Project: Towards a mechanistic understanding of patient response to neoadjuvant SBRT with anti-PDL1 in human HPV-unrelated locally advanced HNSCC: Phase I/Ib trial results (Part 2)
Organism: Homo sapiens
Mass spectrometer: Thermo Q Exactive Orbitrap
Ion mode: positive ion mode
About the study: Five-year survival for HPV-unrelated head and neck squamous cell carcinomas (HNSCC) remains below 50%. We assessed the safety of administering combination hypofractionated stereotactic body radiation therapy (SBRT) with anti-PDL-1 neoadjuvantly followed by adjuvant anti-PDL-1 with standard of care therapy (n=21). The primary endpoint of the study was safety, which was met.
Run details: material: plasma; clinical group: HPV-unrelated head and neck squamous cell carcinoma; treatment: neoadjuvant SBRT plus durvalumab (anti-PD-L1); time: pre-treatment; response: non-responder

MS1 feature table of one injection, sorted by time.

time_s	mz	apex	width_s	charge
105	95.085	7.6e4	3	-
105	143.107	7.2e4	3	-
105	160.983	7.1e4	5	-
105	130.522	5.0e4	2	-
105	163.075	4.8e4	4	-
105	174.112	4.8e4	2	-
105	167.070	4.6e4	5	-
105	142.086	4.3e4	4	-
105	154.086	4.0e4	2	-
105	127.039	3.8e4	12	-
105	179.128	1.9e5	1	-
105	201.110	1.5e5	1	-
105	152.995	9.5e4	6	-
105	177.055	5.9e4	2	-
105	125.096	5.6e4	3	-
105	130.159	3.9e5	1	-
105	503.890	2.4e5	1	-
105	242.034	1.6e5	4	-
105	112.520	1.4e5	3	-
105	226.012	1.4e5	6	-
105	196.017	1.4e5	4	-
105	183.020	1.1e5	5	-
105	109.022	7.0e4	4	-
105	190.050	6.4e4	4	-
105	165.091	6.4e4	2	-
105	219.976	4.8e4	4	-
106	213.112	1.6e5	1	-
106	153.091	1.3e5	3	-
106	110.522	9.1e4	4	-
106	737.729	4.4e5	1	-
106	737.840	3.6e5	2	-
106	664.057	2.5e5	1	-
106	664.157	2.3e5	1	-
106	287.100	2.1e5	1	-
107	878.490	4.5e5	2	-
107	936.956	4.4e5	1	-
107	304.048	4.4e5	2	-
107	328.233	3.2e5	1	-
107	372.259	2.8e5	1	-
107	851.994	2.2e5	2	-
